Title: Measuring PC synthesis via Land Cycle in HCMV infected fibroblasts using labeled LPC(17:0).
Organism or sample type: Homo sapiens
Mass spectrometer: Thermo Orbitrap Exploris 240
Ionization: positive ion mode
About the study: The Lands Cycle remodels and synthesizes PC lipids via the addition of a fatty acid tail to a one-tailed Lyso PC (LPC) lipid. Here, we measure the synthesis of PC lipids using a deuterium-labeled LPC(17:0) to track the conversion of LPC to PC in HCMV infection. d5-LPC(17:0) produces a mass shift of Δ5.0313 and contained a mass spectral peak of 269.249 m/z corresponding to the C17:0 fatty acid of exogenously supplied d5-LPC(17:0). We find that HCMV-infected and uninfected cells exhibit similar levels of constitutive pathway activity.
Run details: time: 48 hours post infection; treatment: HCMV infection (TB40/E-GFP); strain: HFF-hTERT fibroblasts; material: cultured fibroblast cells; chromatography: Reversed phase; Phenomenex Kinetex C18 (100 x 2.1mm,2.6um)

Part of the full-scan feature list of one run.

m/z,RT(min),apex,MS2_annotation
469.1105,1.73,1.2e6,
442.3374,1.88,4.6e6,
495.1260,1.89,2.2e6,
451.0998,1.93,2.9e7,
447.1480,1.93,5.1e6,
473.1440,1.93,4.3e6,C24H25O10+
501.3826,1.93,2.4e6,
500.3792,1.97,8.7e6,
327.1414,1.97,3.5e6,
490.1707,1.97,2.1e6,
429.1179,1.98,4.4e7,
446.1445,1.98,2.0e7,
530.2383,1.98,1.6e6,
879.2104,1.98,1.3e6,
263.0815,2.05,1.5e6,
445.2364,2.08,1.3e6,
419.2404,2.12,5.2e6,
267.1227,2.12,1.8e6,C14H19O5+
341.1958,2.12,1.2e6,
559.4245,2.13,2.3e6,
558.4211,2.16,7.0e6,
835.1846,2.16,1.4e6,
385.0918,2.20,3.0e7,
402.1184,2.20,2.7e7,
407.0737,2.20,2.3e7,
791.1582,2.20,9.8e6,
616.4628,2.22,5.2e6,C30H66NO11+
643.1420,2.26,7.9e6,
644.1453,2.31,3.0e6,
621.1583,2.34,6.0e6,
657.0744,2.34,3.0e6,
617.4663,2.34,2.0e6,
1027.2262,2.34,1.8e6,
638.1866,2.35,1.6e7,
307.2479,2.36,4.2e6,
577.1337,2.40,1.1e8,
983.2001,2.40,1.3e7,
674.5046,2.40,4.5e6,
658.0780,2.40,1.3e6,
1220.2717,2.40,1.2e6,
579.1397,2.46,8.0e6,
597.1687,2.46,5.3e6,
622.1618,2.46,2.1e6,
675.5083,2.46,1.7e6,
615.0897,2.47,3.3e6,
594.1601,2.48,4.1e8,
1233.2007,2.48,3.1e6,
1219.2681,2.48,1.8e6,
599.1155,2.49,5.4e7,
1175.2417,2.49,2.4e7,
209.1900,2.49,3.8e6,C14H25O+
580.1423,2.50,1.5e6,
667.1035,2.50,1.3e6,
1171.2895,2.51,1.1e7,
679.2574,2.51,2.3e6,
664.2388,2.51,1.3e6,
1170.2862,2.58,1.6e7,
732.5466,2.58,2.7e6,
678.2543,2.59,5.3e6,
382.3164,2.59,1.7e6,
661.0867,2.60,1.4e6,
830.2289,2.71,9.7e6,
835.1844,2.72,2.4e6,
361.2222,3.22,2.8e6,
383.2042,3.22,2.6e6,
1022.2712,3.22,2.5e6,
791.1583,3.76,6.8e6,
786.2031,3.77,1.8e7,
526.2929,4.23,1.2e6,LPE 22:6; C27H44NO7P [M+H]+
978.2451,4.24,9.8e6,
502.2929,4.27,1.6e6,
1170.2868,4.30,6.9e6,
983.2003,4.30,5.5e6,
1175.2422,4.31,2.7e6,
273.0910,4.47,2.1e6,
315.1744,4.48,2.1e6,
522.3555,4.60,3.8e6,C26H53NO7P+
496.3399,4.60,2.9e6,LPC 16:0; C24H50NO7P [M+H]+
1362.3298,4.60,2.2e6,
269.0995,4.67,2.2e6,
358.3681,4.68,1.5e6,
515.3867,4.91,1.2e7,
510.3555,4.92,3.3e6,
650.4393,4.96,2.4e6,
676.4549,5.02,1.6e6,
256.2633,5.08,6.9e7,
278.2454,5.08,2.0e6,
511.5196,5.09,2.6e6,
530.4414,5.16,1.5e6,
524.3710,5.17,3.2e6,LPC 18:0; C26H54NO7P [M+H]+
353.2663,5.20,1.0e7,
313.2737,5.20,9.6e6,
331.2843,5.20,5.0e6,
683.5434,5.20,1.4e6,
282.2791,5.23,7.1e6,
379.2820,5.33,2.8e6,
357.3000,5.33,2.1e6,
339.2894,5.33,1.3e6,
339.2870,5.56,1.7e6,
284.2946,5.59,9.2e7,
567.5822,5.59,3.3e6,
306.2767,5.60,2.7e6,
407.2937,5.63,2.9e6,
381.2975,5.65,4.2e7,
376.3422,5.65,7.5e6,
402.3383,5.65,6.6e6,
765.6023,5.65,2.2e6,
812.7142,5.65,1.4e6,
341.3050,5.66,7.1e7,C21H41O3+
359.3156,5.66,6.0e7,
742.6365,5.66,2.1e7,
739.6058,5.66,1.5e7,
747.5917,5.66,1.1e7,
826.7303,5.66,5.9e6,
741.6397,5.66,5.7e6,
285.2788,5.66,4.3e6,
267.2682,5.66,3.3e6,C18H35O+
460.4360,5.66,2.5e6,
746.5951,5.66,2.4e6,
401.3422,5.66,1.9e6,
385.3117,5.66,1.6e6,
767.6354,5.66,1.6e6,
825.7339,5.66,1.3e6,
769.6472,5.66,1.2e6,
310.3105,5.68,1.3e6,
416.3540,5.68,1.2e6,
825.6779,5.72,1.5e6,
353.3027,5.77,3.0e6,
331.3207,5.77,1.5e6,
401.3415,5.79,5.8e6,
391.2843,5.93,3.7e7,
492.4047,5.93,1.5e7,
413.2663,5.93,8.0e6,
478.3890,5.93,2.9e6,
279.1591,5.93,2.2e6,
450.3578,5.93,1.8e6,
803.5431,5.93,1.7e6,
371.3156,5.96,6.0e6,
472.4360,5.97,1.6e6,
367.3183,5.98,1.4e6,
762.5644,5.98,1.3e6,
1153.7197,6.00,4.3e6,
1175.7016,6.00,2.4e6,
312.3261,6.02,2.1e6,
338.3417,6.08,6.0e7,C22H44NO+
360.3237,6.08,5.2e6,
675.6761,6.08,5.0e6,
439.4622,6.08,2.8e6,
321.3152,6.08,1.9e6,C22H41O+
776.5800,6.12,1.3e6,
397.3313,6.13,4.4e6,
563.4280,6.13,2.6e6,
369.2999,6.13,1.7e6,C22H41O4+
558.4727,6.14,7.7e6,
642.5666,6.14,4.6e6,
1167.7353,6.15,1.5e6,
1227.7571,6.23,1.3e6,
1249.7389,6.23,1.3e6,
1169.7510,6.24,1.2e6,
419.3157,6.26,1.6e6,
762.6244,6.38,1.7e6,
675.5437,6.39,8.2e6,
1024.6777,6.39,5.9e6,
1046.6597,6.39,3.7e6,
690.5070,6.40,1.8e6,
902.5753,6.45,2.1e6,PI 38:5; C47H81O13P [M+NH4]+
702.5073,6.45,1.2e6,C38H73NO8P+
340.3574,6.46,2.0e6,C22H46NO+
678.5069,6.49,9.2e6,
797.5304,6.49,2.2e6,C42H79NaO10P+
792.5750,6.49,2.2e6,
775.5474,6.49,1.5e6,
339.2894,6.49,1.4e6,
701.5592,6.50,7.2e6,C39H78N2O6P+
866.5750,6.54,1.4e6,
366.3730,6.54,1.4e6,C24H48NO+
677.5593,6.55,3.4e6,
890.5752,6.56,4.5e6,C46H85NO13P+
895.5305,6.56,2.6e6,C46H81O13P [M+Na]+
862.6249,6.56,2.4e6,Hex2Cer 34:1;O2; C46H87NO13 [M+H]+
884.6068,6.56,1.7e6,
613.5190,6.56,1.6e6,C40H69O4+
873.5487,6.56,1.3e6,
719.5694,6.59,2.1e6,
1038.6931,6.59,1.7e6,
689.5592,6.60,6.8e6,
704.5224,6.61,2.4e7,
709.5538,6.61,2.6e6,
716.5226,6.61,2.6e6,C39H74NO8P [M+H]+
878.5753,6.61,2.5e6,
728.5227,6.61,1.9e6,
429.3727,6.62,2.5e6,C29H49O2+
854.5753,6.62,2.2e6,
577.5189,6.62,1.8e6,C37H69O4+
859.5306,6.62,1.5e6,C43H81O13P [M+Na]+
883.5307,6.62,1.3e6,C45H81O13P [M+Na]+
837.5487,6.62,1.2e6,C43H81O13P [M+H]+
692.5225,6.70,8.7e6,
697.5538,6.70,1.6e6,
462.1464,6.71,7.0e7,
